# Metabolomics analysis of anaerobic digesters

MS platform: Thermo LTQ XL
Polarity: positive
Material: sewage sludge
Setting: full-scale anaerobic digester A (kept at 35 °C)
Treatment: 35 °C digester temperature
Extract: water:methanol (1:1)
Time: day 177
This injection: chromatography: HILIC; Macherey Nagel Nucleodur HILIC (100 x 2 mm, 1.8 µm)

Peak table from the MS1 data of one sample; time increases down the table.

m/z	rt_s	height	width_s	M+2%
59.060	6	2.3e5	8	-
81.987	6	3.0e4	9	-
60.044	7	3.0e5	7	-
112.896	7	1.2e4	4	-
60.044	8	3.3e5	3	-
105.042	8	1.0e4	7	-
88.075	9	3.8e5	6	-
64.015	10	3.8e5	5	-
164.110	11	1.4e5	11	-
114.091	12	1.2e4	18	-
60.044	13	3.4e5	9	-
286.107	13	1.2e4	22	-
397.294	14	1.0e4	11	-
60.044	16	3.3e5	4	-
325.073	16	1.1e4	8	-
165.113	17	7.1e3	15	-
64.015	19	3.8e5	7	-
88.075	22	3.6e5	9	-
60.044	22	3.3e5	20	-
59.060	22	2.1e5	15	-
180.976	22	7.1e3	12	-
260.933	23	4.2e4	16	-
262.929	23	7.8e3	10	-
344.225	25	1.1e5	5	-
330.209	25	1.1e5	6	3
268.103	25	1.1e5	10	4
358.241	25	4.5e4	6	-
316.193	25	1.8e4	7	-
365.154	25	7.9e3	9	-
351.139	25	7.3e3	11	-
590.479	27	1.4e4	6	-
604.496	27	1.2e4	4	-
88.075	28	3.3e5	5	-
164.110	28	1.3e5	27	-
648.523	28	1.3e4	5	-
277.960	28	1.3e4	20	-
634.506	29	2.5e4	4	-
620.490	29	1.7e4	5	-
397.294	29	1.2e4	24	-
88.075	30	3.5e5	9	-
111.066	30	1.1e4	27	-
427.377	32	8.0e4	6	23
444.403	32	9.9e3	4	-
536.436	33	2.9e4	7	-
64.016	33	1.1e4	7	-
60.043	33	8.4e3	9	-
385.346	34	1.5e4	4	-
270.279	35	1.5e4	4	-
368.028	35	1.0e4	12	-
228.961	36	2.4e4	6	-
372.274	36	1.8e4	7	-
393.285	36	1.5e4	4	-
245.988	36	1.3e4	10	-
133.027	36	1.3e4	12	-
267.171	36	1.3e4	9	-
203.121	36	1.2e4	8	-
568.426	36	8.9e3	5	-
59.060	37	2.0e5	5	-
333.299	37	2.5e4	7	-
308.170	37	1.8e4	5	-
350.326	38	3.3e4	7	17
552.533	38	1.3e4	5	-
364.341	38	1.3e4	7	-
347.315	38	1.3e4	5	-
291.143	38	1.2e4	4	-
227.127	38	9.9e3	8	-
249.206	38	7.5e3	6	-
60.044	39	2.9e5	7	-
540.533	39	5.1e4	4	-
568.565	39	4.2e4	5	-
554.549	39	3.2e4	6	-
336.310	39	2.8e4	6	-
526.518	39	2.1e4	6	-
566.549	39	1.7e4	7	-
319.284	39	1.6e4	5	-
502.279	39	1.2e4	6	-
520.507	39	9.2e3	6	-
432.237	40	1.7e5	5	-
415.211	40	1.5e5	4	-
357.311	40	1.8e4	4	-
538.518	40	1.3e4	6	-
408.368	40	1.1e4	12	-
105.069	40	1.1e4	5	-
473.263	40	1.0e4	6	-
425.135	41	6.0e4	5	-
445.233	41	4.2e4	6	-
474.247	41	3.3e4	6	-
281.101	41	1.6e4	4	-
453.166	41	1.5e4	4	-
369.169	41	1.5e4	5	-
235.154	41	1.3e4	6	-
377.326	41	1.2e4	10	-
460.269	41	7.1e3	8	-
394.352	42	2.7e4	6	-
380.336	42	2.2e4	6	-
582.544	42	1.0e4	6	-
59.060	43	2.0e5	8	-
258.242	43	1.4e5	5	-
228.195	43	9.8e4	5	-
584.560	43	7.4e4	5	-
570.544	43	6.9e4	5	-
556.529	43	4.1e4	5	-
363.310	43	1.4e4	6	-
542.513	43	1.3e4	4	-
156.043	43	8.0e3	6	-
568.528	43	7.5e3	5	-
598.576	43	1.3e4	6	-
207.159	44	6.3e4	6	-
243.170	44	3.9e4	4	-
214.180	44	1.7e4	6	-
224.185	44	1.3e4	6	-
179.972	44	1.3e4	8	-
105.042	44	1.2e4	38	-
286.108	44	9.4e3	14	-
482.368	44	8.6e3	5	-
200.164	44	7.7e3	6	-
88.075	45	3.5e5	5	-
231.159	45	4.4e4	6	-
249.169	45	3.2e4	5	-
244.227	45	3.0e4	3	-
191.127	45	2.7e4	4	-
452.394	45	2.2e4	6	-
266.195	45	1.5e4	5	-
237.102	45	9.3e3	5	-
159.043	46	1.1e5	6	-
324.238	46	7.3e4	4	-
438.378	46	5.2e4	6	-
424.362	46	4.7e4	4	-
440.321	46	3.7e4	5	-
146.980	46	2.9e4	7	-
208.154	46	1.9e4	3	-
115.075	46	1.4e4	6	-
162.946	46	1.2e4	6	-
274.037	46	9.1e3	12	-
598.451	46	8.7e3	4	-
322.222	46	8.2e3	8	-
345.167	46	8.2e3	5	-
88.075	47	2.9e5	5	-
144.982	47	1.0e5	6	-
502.372	47	5.6e4	4	-
382.279	47	5.4e4	6	-
142.016	47	4.4e4	9	-
286.237	47	3.2e4	5	-
498.362	47	2.9e4	6	-
556.404	47	2.7e4	7	-
172.132	47	2.0e4	3	-
186.148	47	1.5e4	3	-
114.091	47	8.5e3	7	-
200.902	47	7.2e3	13	-
193.143	48	1.6e5	3	-
442.337	48	1.3e5	3	-
288.253	48	1.0e5	4	-
297.242	48	8.0e4	3	-
482.404	48	6.0e4	4	-
273.167	48	5.5e4	4	-
468.388	48	4.9e4	4	-
546.399	48	3.9e4	4	-
496.419	48	2.4e4	4	-
614.446	48	2.4e4	6	-
81.988	48	2.1e4	10	-
316.284	48	2.0e4	4	-
60.044	49	3.2e5	4	-
324.069	49	9.8e4	4	-
284.221	49	8.8e4	4	-
526.429	49	7.3e4	4	-
331.209	49	5.7e4	3	-
512.414	49	4.8e4	4	-
570.455	49	4.6e4	4	-
556.440	49	4.0e4	4	-
458.332	49	3.0e4	3	-
347.203	49	2.9e4	4	-
400.289	49	2.7e4	3	-
540.445	49	2.4e4	5	-
289.161	49	2.4e4	5	-
124.087	49	1.4e4	21	-
66.149	49	9.9e3	90	-
542.390	49	8.8e3	5	-
95.060	49	7.6e3	31	-
96.921	49	7.6e3	16	-
272.258	50	2.5e5	4	-
300.289	50	8.6e4	3	-
114.091	50	4.3e4	7	-
244.190	50	4.0e4	4	-
223.153	50	3.6e4	3	-
308.095	50	2.7e4	4	-
118.086	50	2.5e4	12	-
268.097	50	2.5e4	4	-
672.489	50	1.7e4	5	-
166.106	50	1.4e4	14	-
242.175	50	1.1e4	7	-
194.601	50	9.2e3	8	-
81.044	50	8.3e3	7	-
406.202	51	2.7e5	4	-
304.299	51	2.1e4	4	-
181.028	51	1.3e4	7	-
399.357	52	1.7e4	4	-
140.001	52	1.4e4	8	-
368.424	52	8.5e3	4	-
164.106	52	7.3e3	12	-
242.284	53	3.6e5	5	-
101.071	53	5.0e4	8	-
358.367	53	3.0e4	6	-
356.352	53	1.9e4	5	-
170.957	53	8.0e3	4	-
123.091	53	1.1e5	9	-
209.138	53	2.4e4	12	-
316.211	53	1.7e4	4	-
279.158	53	1.4e4	9	-
64.015	54	2.0e5	4	-
330.336	54	2.7e4	8	-
165.113	54	2.5e4	9	-
124.086	54	1.8e4	17	-
165.109	54	1.8e4	11	-
246.206	54	1.3e4	23	-
179.040	55	5.0e4	5	-
334.295	55	7.2e3	6	-
302.305	56	3.6e4	8	-
328.321	56	1.6e4	14	-
227.175	57	2.3e4	7	-
74.096	58	5.9e4	46	-
118.086	58	1.7e4	9	-
370.331	58	1.2e4	8	-
64.015	59	2.6e5	7	-
372.347	60	1.5e4	10	-
719.058	61	4.0e4	76	-
122.096	61	1.1e4	28	-
324.238	61	8.6e3	8	-
131.081	62	8.9e3	9	-
179.040	63	1.2e5	8	-
173.078	63	2.4e4	18	-
458.346	64	3.1e4	116	-
707.075	64	2.5e4	74	-
101.071	64	1.6e4	8	-
88.063	64	1.5e4	18	-
408.368	64	7.2e3	12	-
151.096	65	2.0e5	5	-
90.060	65	9.5e3	9	-
283.035	65	7.1e3	21	-
181.037	66	3.8e4	21	-
424.362	67	7.4e3	30	-
82.052	68	1.0e4	23	-
716.060	68	9.4e3	55	-
64.015	69	2.2e5	18	-
196.067	69	9.7e3	25	-
124.086	71	1.4e4	37	-
607.030	71	7.6e3	36	-
89.059	72	1.8e4	6	-
127.050	72	8.8e3	15	-
152.099	73	1.2e4	24	-
217.104	73	8.5e4	15	-
283.049	73	3.6e4	78	-
243.097	74	9.0e3	20	-
105.090	74	8.5e3	26	-
452.394	75	1.0e4	15	-
605.033	75	7.1e3	12	-
285.032	76	9.9e3	36	-
213.152	76	8.0e3	16	-
60.044	77	1.4e5	21	-
194.069	77	1.2e4	15	-
232.043	78	1.8e4	77	-
118.086	78	8.9e3	28	-
96.921	78	7.9e3	15	-
709.072	79	9.0e4	80	-
88.063	79	1.6e4	16	-
71.037	79	8.5e3	16	-
714.063	81	1.3e4	59	-
141.066	81	1.0e4	25	-
151.096	82	2.2e5	15	-
64.015	83	1.9e5	5	-
168.122	83	8.7e4	32	-
419.276	83	8.2e3	29	-
380.336	83	7.2e3	7	-
339.047	83	7.1e3	8	-
391.284	84	7.8e3	13	-
59.060	85	2.9e5	8	-
289.040	85	1.4e4	53	-
215.175	86	9.0e3	7	-
165.113	86	7.6e3	9	-
712.066	87	1.1e4	46	-
215.088	87	9.5e3	26	-
212.149	88	9.9e4	40	-
217.104	89	9.1e4	27	-
166.107	89	7.9e3	13	-
89.059	90	4.5e4	8	-
133.085	90	3.4e4	5	-
660.047	90	1.0e4	16	-
459.350	91	1.2e4	21	-
59.060	92	2.8e5	7	-
101.071	93	1.2e4	13	-
230.046	94	1.3e4	51	-
88.063	94	1.1e4	7	-
424.363	94	7.6e3	28	-
64.015	95	2.5e5	6	-
83.060	95	5.3e4	47	-
377.326	95	8.6e3	30	-
59.060	96	2.8e5	6	-
175.096	96	4.0e4	29	-
210.133	96	2.6e4	30	-
710.070	96	8.0e3	40	-
89.059	97	4.5e4	13	-
177.111	97	8.5e3	37	-
438.378	98	1.9e4	20	-
354.284	99	8.3e3	34	-
60.044	100	2.4e5	26	-
81.044	100	1.0e4	46	-
64.015	101	2.2e5	4	-
159.043	102	3.1e4	33	-
502.372	102	2.3e4	64	-
526.430	102	1.0e4	64	-
124.087	102	8.0e3	11	-
195.125	103	9.1e3	11	-
64.015	104	2.7e5	5	-
114.091	104	1.6e4	34	-
287.113	104	9.0e3	7	-
79.989	105	2.4e5	8	-
64.015	105	2.3e5	4	-
324.069	105	9.2e3	49	-
482.404	107	1.8e4	50	-
287.116	108	1.5e4	38	-
88.063	108	1.2e4	14	-
240.152	109	1.5e4	53	-
95.060	109	7.9e3	42	-
89.059	110	1.8e4	13	-
234.040	110	9.8e3	50	-
735.993	110	9.6e3	32	-
59.060	112	2.7e5	11	-
60.044	112	2.4e5	15	-
79.989	112	2.4e5	6	-
64.015	114	2.8e5	9	-
105.042	114	1.3e4	14	-
439.381	114	8.7e3	5	-
165.109	114	7.4e3	22	-
56.049	114	7.2e3	21	-
453.343	114	7.2e3	6	-
172.152	116	7.8e3	15	-
79.989	117	2.6e5	8	-
64.015	119	2.7e5	9	-
60.044	120	1.9e5	8	-
716.060	120	1.1e4	24	-
733.995	120	8.8e3	42	-
285.046	121	5.8e4	78	-
406.202	121	1.6e4	16	-
721.055	121	1.5e4	17	-
105.090	121	7.3e3	14	-
344.041	122	8.1e3	30	-
287.113	122	7.6e3	5	-
239.148	123	1.3e5	66	-
287.043	123	4.8e4	71	-
336.053	123	3.6e4	76	-
468.389	123	1.1e4	37	-
82.052	123	8.3e3	28	-
59.060	124	2.8e5	8	-
713.066	124	2.1e5	78	-
179.040	124	1.7e5	65	-
177.043	124	1.7e5	75	-
715.063	124	1.5e5	78	-
338.050	124	8.0e4	75	-
340.047	124	6.8e4	76	-
342.044	124	2.5e4	76	-
424.362	124	9.2e3	23	-
268.097	124	8.1e3	14	-
196.067	124	7.3e3	23	-
274.273	125	2.5e5	83	-
711.069	125	1.8e5	78	-
717.060	125	8.6e4	78	-
88.063	125	1.4e4	16	-
452.394	125	1.2e4	22	-
546.398	125	9.3e3	24	-
79.029	125	7.1e3	15	-
254.159	126	2.1e4	53	-
114.091	126	1.3e4	58	-
224.185	126	7.5e3	9	-
275.277	127	3.3e4	76	-
123.091	127	1.9e4	6	-
266.124	128	1.8e4	40	-
287.116	128	1.4e4	17	-
570.455	128	7.6e3	10	-
60.044	131	2.0e5	7	-
74.096	131	5.0e4	62	-
136.061	131	2.3e4	16	-
256.175	132	6.4e4	67	-
261.130	133	4.5e4	20	-
305.156	133	1.1e4	27	-
259.115	134	8.9e3	27	-
64.015	135	2.3e5	13	-
177.043	135	7.5e4	8	-
179.040	136	7.2e4	11	-
419.276	136	8.2e3	29	-
165.113	136	7.6e3	17	-
287.116	137	2.2e4	10	-
64.015	139	2.1e5	4	-
88.075	140	1.8e5	13	-
59.060	141	1.7e5	11	-
287.115	141	2.7e4	7	-
64.015	144	2.6e5	7	-
79.989	145	2.8e5	4	-
136.061	145	8.4e4	7	-
219.122	145	1.5e4	44	-
214.016	145	8.5e3	15	-
252.113	146	8.5e3	10	-
